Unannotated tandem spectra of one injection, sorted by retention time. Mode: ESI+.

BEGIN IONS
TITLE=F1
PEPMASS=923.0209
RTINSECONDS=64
247.940 21
319.932 25
321.930 39
433.929 18
503.301 27
565.969 49
566.957 41
657.969 33
675.978 26
677.976 57
789.990 56
790.993 17
923.010 100
END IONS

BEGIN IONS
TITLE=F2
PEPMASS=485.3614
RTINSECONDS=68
302.193 32
349.794 5
371.830 4
372.808 4
425.294 5
485.358 100
END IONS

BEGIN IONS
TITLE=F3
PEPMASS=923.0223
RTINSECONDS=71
321.938 20
342.932 14
431.929 14
453.954 23
454.931 15
545.949 19
565.948 39
677.973 64
678.971 14
789.985 63
790.998 31
807.988 11
923.013 100
END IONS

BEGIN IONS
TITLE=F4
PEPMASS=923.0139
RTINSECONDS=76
319.931 19
321.931 29
342.917 23
431.947 12
453.942 18
454.936 22
543.977 16
545.953 14
565.975 26
655.991 11
657.973 16
677.977 52
678.954 15
789.993 100
791.011 15
923.019 92
END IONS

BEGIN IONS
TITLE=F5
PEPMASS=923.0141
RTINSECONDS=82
155.975 23
229.933 16
320.930 16
321.924 21
341.945 15
433.950 19
453.953 31
543.977 23
545.946 18
565.965 47
583.970 22
657.974 39
675.989 23
677.976 88
790.002 73
791.000 23
923.016 100
END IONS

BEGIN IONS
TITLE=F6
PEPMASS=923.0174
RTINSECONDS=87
250.924 9
299.934 19
321.933 27
339.942 11
341.953 10
433.945 17
453.946 10
543.955 14
563.958 16
565.959 28
566.942 10
655.946 10
657.955 19
675.970 13
677.974 47
776.678 18
789.989 63
790.994 18
923.004 100
END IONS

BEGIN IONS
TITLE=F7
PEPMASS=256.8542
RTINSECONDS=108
123.117 45
124.118 6
128.107 13
143.093 8
145.049 43
162.068 5
169.139 5
184.167 10
193.137 11
202.108 100
203.109 10
204.107 9
228.124 10
234.939 6
236.951 5
252.965 3
END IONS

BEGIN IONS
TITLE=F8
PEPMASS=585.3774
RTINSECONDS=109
123.119 5
145.047 3
184.175 8
202.107 21
284.190 25
285.192 4
302.199 8
324.226 11
344.901 2
345.236 3
385.272 25
386.271 9
402.216 14
403.211 3
407.828 2
411.281 3
445.785 3
467.341 4
468.346 4
483.873 2
524.306 3
585.373 100
END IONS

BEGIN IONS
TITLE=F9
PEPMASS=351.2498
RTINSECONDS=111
123.117 19
128.105 12
145.049 29
166.159 8
184.163 10
193.142 40
202.108 100
203.109 15
234.182 5
245.147 7
273.844 5
284.188 24
285.182 15
302.199 24
303.199 9
324.221 12
325.223 6
334.739 14
335.232 13
345.240 39
346.245 5
349.190 10
END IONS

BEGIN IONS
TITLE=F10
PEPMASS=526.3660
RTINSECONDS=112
202.111 18
285.184 7
302.186 7
334.724 15
335.229 12
354.832 7
360.902 5
375.770 38
376.274 18
380.468 7
385.266 13
386.258 6
397.349 5
428.130 7
434.783 6
435.280 9
436.080 7
468.350 8
476.322 14
485.291 16
495.845 7
526.366 100
END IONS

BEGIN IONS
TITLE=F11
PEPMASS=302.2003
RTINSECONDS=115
115.036 6
123.118 59
124.116 6
128.105 5
143.097 6
145.051 45
159.066 36
160.069 10
162.076 4
184.102 5
184.172 6
193.142 27
202.109 100
203.112 15
204.125 3
207.885 4
216.123 52
217.124 11
228.128 4
242.136 4
246.136 11
284.191 8
END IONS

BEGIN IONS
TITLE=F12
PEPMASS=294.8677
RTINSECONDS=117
123.118 34
124.124 3
128.106 2
143.094 29
145.050 32
146.065 2
156.102 2
159.067 14
162.074 7
178.108 2
184.138 4
193.140 23
202.109 100
203.112 14
216.124 27
217.125 6
227.135 4
228.125 4
245.152 10
250.152 6
284.187 11
285.180 3
END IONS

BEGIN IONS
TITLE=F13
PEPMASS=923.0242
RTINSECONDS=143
321.926 44
451.958 14
543.973 17
565.959 100
566.945 16
586.880 21
675.978 14
677.058 25
677.978 74
678.971 17
789.998 66
790.997 15
END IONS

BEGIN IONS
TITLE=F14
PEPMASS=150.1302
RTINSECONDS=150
120.077 4
121.090 5
134.095 11
135.105 77
136.106 8
150.130 100
END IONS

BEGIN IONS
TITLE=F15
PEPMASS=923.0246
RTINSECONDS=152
213.194 27
250.910 27
321.930 35
433.944 27
445.193 29
451.961 20
453.943 62
489.279 20
504.258 22
505.272 32
509.260 20
544.941 20
565.952 46
635.967 35
650.145 29
653.547 27
675.974 34
677.981 100
726.176 22
752.477 32
789.983 80
791.006 42
END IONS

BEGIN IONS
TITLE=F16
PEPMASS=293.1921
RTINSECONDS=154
162.096 26
166.102 47
168.013 29
182.078 24
186.126 24
193.095 26
197.119 26
198.114 31
199.003 26
226.127 50
229.079 37
235.123 71
244.136 100
249.093 24
253.139 76
262.141 65
END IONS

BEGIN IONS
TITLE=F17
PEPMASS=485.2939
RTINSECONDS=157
302.966 47
360.086 67
368.892 46
379.241 46
404.923 53
412.288 81
413.282 99
428.859 35
430.292 40
470.288 100
END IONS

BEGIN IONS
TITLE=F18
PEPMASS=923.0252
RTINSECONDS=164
248.927 19
321.933 13
340.931 13
341.938 16
389.853 18
413.945 13
442.225 21
453.957 27
543.960 18
565.950 24
654.851 19
657.952 19
675.901 18
677.976 66
678.984 20
789.989 59
791.009 17
923.015 100
END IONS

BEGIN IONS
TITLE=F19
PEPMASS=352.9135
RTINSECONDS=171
184.131 65
202.112 61
242.874 68
263.128 63
275.863 76
289.068 61
294.891 69
314.208 65
327.108 100
345.110 79
351.177 48
END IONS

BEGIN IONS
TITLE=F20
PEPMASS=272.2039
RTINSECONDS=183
158.191 1
159.069 7
160.072 1
168.082 1
172.076 3
184.075 3
185.084 4
186.088 1
270.187 23
270.315 4
272.202 100
END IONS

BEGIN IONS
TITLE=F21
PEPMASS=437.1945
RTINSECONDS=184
123.115 4
143.097 9
184.175 6
193.140 6
202.110 10
285.177 4
302.189 6
303.118 6
303.210 3
305.870 4
308.873 4
311.295 5
324.214 3
345.245 6
368.352 4
375.676 4
405.040 4
430.131 3
435.282 6
437.194 100
END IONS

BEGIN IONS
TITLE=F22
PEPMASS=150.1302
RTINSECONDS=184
120.080 3
134.096 11
135.106 71
136.108 13
150.130 100
END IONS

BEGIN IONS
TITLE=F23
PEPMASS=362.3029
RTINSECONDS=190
123.121 3
250.161 4
283.264 100
284.271 11
285.283 3
289.246 4
301.181 14
302.197 33
303.212 3
311.302 5
312.299 4
317.144 12
324.216 3
326.274 6
327.170 3
335.155 27
336.158 5
336.664 4
340.321 97
341.324 34
353.166 16
354.157 3
END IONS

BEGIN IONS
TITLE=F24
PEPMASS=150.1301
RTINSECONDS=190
120.082 5
134.095 11
135.105 65
136.106 16
150.129 100
END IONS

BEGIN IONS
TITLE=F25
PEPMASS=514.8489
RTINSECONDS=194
123.118 9
140.143 7
184.168 11
193.140 100
194.142 8
202.104 22
203.110 6
206.143 16
228.131 6
234.191 6
290.212 7
302.198 37
311.288 6
324.229 6
341.227 6
345.238 21
368.343 6
384.361 7
433.039 8
511.332 12
513.335 7
514.841 50
END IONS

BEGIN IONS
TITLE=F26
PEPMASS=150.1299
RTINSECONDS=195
120.089 4
134.098 14
135.106 65
136.107 11
150.129 100
END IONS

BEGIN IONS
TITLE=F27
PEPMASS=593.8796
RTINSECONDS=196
115.037 76
250.146 69
309.089 70
332.182 50
367.137 89
485.299 65
485.782 69
486.289 83
486.797 54
506.827 70
507.531 100
527.285 56
573.302 52
586.326 70
END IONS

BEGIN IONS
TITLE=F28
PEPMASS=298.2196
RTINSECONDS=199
186.096 4
242.091 5
277.199 6
296.204 5
298.219 100
END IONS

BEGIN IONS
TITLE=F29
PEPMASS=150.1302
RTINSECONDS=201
120.083 2
134.093 10
135.104 61
136.110 8
150.128 100
END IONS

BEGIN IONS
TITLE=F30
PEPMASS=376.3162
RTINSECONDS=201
123.118 11
131.087 3
184.163 2
234.172 4
284.184 6
302.199 32
303.201 6
311.295 81
312.302 22
313.300 3
326.276 3
328.339 3
330.927 2
341.240 3
368.352 100
368.816 2
369.355 37
370.358 8
376.316 13
END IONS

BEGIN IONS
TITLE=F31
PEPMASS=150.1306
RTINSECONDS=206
120.081 9
134.098 13
135.103 74
136.107 5
150.128 100
END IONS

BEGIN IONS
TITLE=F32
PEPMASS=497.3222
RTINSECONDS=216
433.137 2
435.172 2
446.770 2
450.780 2
494.310 4
495.291 2
497.320 100
END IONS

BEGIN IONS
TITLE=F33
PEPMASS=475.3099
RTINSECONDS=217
242.052 4
275.155 4
293.188 3
364.128 4
426.218 3
428.230 3
466.658 4
472.296 6
473.338 7
475.310 100
END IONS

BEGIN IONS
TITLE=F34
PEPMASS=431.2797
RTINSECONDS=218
250.000 9
303.179 7
311.920 9
381.192 5
428.242 6
429.315 29
431.284 100
END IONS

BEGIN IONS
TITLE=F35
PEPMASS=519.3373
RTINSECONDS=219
249.155 8
293.179 6
442.300 4
461.267 7
516.317 4
517.371 26
517.836 8
519.336 100
END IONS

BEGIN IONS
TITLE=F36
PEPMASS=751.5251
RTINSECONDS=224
237.118 3
373.836 3
747.120 3
751.515 100
END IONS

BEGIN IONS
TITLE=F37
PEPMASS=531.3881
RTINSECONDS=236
390.044 5
497.742 4
529.308 4
531.387 100
END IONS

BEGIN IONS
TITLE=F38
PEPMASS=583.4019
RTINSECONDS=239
298.206 1
311.295 19
312.303 5
328.323 3
368.355 100
369.359 34
370.359 6
394.363 7
395.363 3
437.921 2
450.431 2
451.438 1
524.316 1
575.557 2
580.390 2
580.570 1
581.349 2
583.400 41
END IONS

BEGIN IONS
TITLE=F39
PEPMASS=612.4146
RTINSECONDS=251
150.125 3
281.173 3
565.333 2
610.489 2
612.414 100
END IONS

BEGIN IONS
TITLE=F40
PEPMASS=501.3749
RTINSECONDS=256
322.877 5
390.186 5
392.203 12
433.191 4
444.303 4
445.321 4
467.319 6
498.395 4
499.335 4
501.372 100
END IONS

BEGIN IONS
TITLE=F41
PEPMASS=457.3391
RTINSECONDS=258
309.056 50
454.399 100
455.316 45
END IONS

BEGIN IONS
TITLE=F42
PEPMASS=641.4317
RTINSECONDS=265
320.865 3
335.213 3
405.242 2
420.257 3
541.336 4
625.395 3
639.415 4
639.869 3
641.431 100
END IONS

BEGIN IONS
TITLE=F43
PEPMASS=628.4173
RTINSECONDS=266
144.079 85
186.129 100
305.138 57
421.146 89
482.108 87
625.402 89
625.627 55
626.425 74
626.596 74
END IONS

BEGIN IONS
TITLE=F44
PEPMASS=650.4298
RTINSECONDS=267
436.773 6
643.353 7
646.818 5
647.463 5
648.432 5
650.423 100
END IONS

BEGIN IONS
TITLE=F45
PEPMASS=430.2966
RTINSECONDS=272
120.082 5
158.972 3
318.164 26
319.175 8
375.325 3
427.339 7
430.293 100
END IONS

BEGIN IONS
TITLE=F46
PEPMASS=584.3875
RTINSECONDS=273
293.194 3
314.938 2
399.178 2
421.253 3
516.306 2
517.240 3
520.261 2
566.203 3
581.370 2
581.857 3
582.506 2
584.386 100
END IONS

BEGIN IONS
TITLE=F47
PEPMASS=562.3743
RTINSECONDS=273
146.098 1
166.094 1
289.195 1
355.185 1
505.342 1
519.284 4
520.289 3
521.271 1
559.132 1
559.413 5
559.890 1
560.418 4
562.369 100
END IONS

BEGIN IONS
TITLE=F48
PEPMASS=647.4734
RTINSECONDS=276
150.127 17
151.132 2
277.134 2
312.708 2
320.119 1
385.155 2
388.208 5
389.218 6
390.213 8
391.217 4
441.214 12
442.215 4
497.280 100
498.284 35
499.289 12
510.536 2
519.257 5
520.256 1
527.190 2
596.494 2
644.399 5
645.427 5
END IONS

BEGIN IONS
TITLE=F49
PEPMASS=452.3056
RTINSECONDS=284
309.167 13
413.250 25
449.300 20
450.730 10
452.307 100
END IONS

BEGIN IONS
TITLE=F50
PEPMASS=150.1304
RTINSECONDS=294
120.082 5
122.095 1
134.097 13
135.105 60
136.108 8
150.129 100
END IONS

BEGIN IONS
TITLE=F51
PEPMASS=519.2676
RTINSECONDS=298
281.126 7
307.126 5
392.233 6
475.332 5
479.267 59
480.278 21
481.273 7
499.383 4
516.435 7
517.369 10
519.264 100
END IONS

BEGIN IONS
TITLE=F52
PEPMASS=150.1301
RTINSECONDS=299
120.076 4
121.083 1
134.095 14
135.104 72
136.107 8
150.128 100
END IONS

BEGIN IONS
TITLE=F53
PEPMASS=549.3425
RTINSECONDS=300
179.073 6
180.071 2
181.079 2
197.079 5
207.060 4
225.079 11
226.079 4
243.122 2
263.132 2
298.343 2
321.135 2
377.193 11
378.192 3
433.251 8
434.263 4
437.211 14
440.224 3
489.312 38
490.320 8
491.334 3
547.379 3
549.335 100
END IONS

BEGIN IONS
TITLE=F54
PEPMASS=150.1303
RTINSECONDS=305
120.079 1
134.098 9
135.105 65
136.107 8
148.108 1
150.129 100
END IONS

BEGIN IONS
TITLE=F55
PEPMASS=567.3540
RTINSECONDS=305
219.171 7
251.148 4
258.126 3
277.174 14
278.192 3
305.190 6
307.205 10
321.883 5
327.160 12
329.185 5
363.267 15
364.262 8
370.268 5
482.390 4
483.335 4
504.357 4
513.366 3
525.311 4
526.315 5
564.388 7
565.419 69
567.349 100
END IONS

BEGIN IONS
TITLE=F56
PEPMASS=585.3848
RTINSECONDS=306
150.124 2
163.166 2
171.110 2
203.142 8
219.177 61
220.180 11
253.122 2
255.136 3
305.174 2
309.191 3
317.170 2
415.185 2
417.187 6
457.336 2
515.339 2
519.261 6
527.358 3
540.327 5
553.397 2
582.349 3
583.363 57
585.379 100
END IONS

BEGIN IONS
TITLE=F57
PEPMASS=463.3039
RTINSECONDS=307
165.085 1
187.773 1
277.099 1
351.177 13
352.180 3
353.191 1
382.327 1
407.234 1
423.277 1
424.374 1
445.365 1
460.333 2
460.729 1
461.339 1
463.303 100
END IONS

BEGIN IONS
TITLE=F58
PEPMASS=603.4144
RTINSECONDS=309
279.119 32
391.209 51
392.237 23
434.344 22
474.352 24
492.271 30
493.297 20
494.301 18
503.331 76
504.341 22
521.419 17
537.315 100
538.314 97
541.456 16
563.430 29
565.343 16
600.886 24
601.400 41
END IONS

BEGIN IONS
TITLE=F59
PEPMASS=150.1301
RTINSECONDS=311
120.081 3
121.087 1
134.097 13
135.105 65
136.108 6
150.129 100
END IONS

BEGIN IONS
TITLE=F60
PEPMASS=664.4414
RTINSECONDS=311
150.128 6
151.132 1
597.237 1
602.413 1
608.983 1
613.727 1
622.397 1
659.467 1
661.459 1
662.132 1
662.431 2
664.438 100
END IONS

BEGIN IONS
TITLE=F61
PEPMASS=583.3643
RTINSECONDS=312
229.195 1
336.267 1
343.151 1
344.160 1
382.078 1
401.196 4
402.199 1
415.175 3
416.184 2
417.184 1
458.977 1
539.325 3
540.312 2
581.329 1
583.361 100
END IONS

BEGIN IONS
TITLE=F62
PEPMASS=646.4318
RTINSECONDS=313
223.095 9
280.152 10
281.155 6
298.162 7
414.262 7
472.266 8
474.280 18
475.285 8
526.387 7
532.279 9
534.299 18
535.292 7
584.391 12
585.391 9
586.407 50
587.415 15
642.420 25
642.926 73
643.425 50
643.933 29
644.416 45
646.426 100
END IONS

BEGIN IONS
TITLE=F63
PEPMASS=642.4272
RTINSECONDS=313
150.132 1
260.126 1
280.148 1
298.166 1
320.154 1
321.162 1
414.267 1
471.249 1
472.259 2
474.285 1
477.315 8
478.317 3
527.308 1
532.286 1
534.305 2
584.388 4
585.386 1
586.409 4
587.407 1
639.433 2
640.432 2
642.423 100
END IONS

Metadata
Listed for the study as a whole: unidentified soil organisms, unidentified plant colonizing microorganisms
Mass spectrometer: micrOTOF-Q II
Preparation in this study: Swabs soaked in ethyl acetate used to sample plant surfaces and soil; extracts analysed by LC-MS on a micrOTOF-Q II.
This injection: extract: ethyl acetate; material: leaf swab
Project: Tomato Plant 3D Swabs with controls
Keywords: plants, microbiome, soil
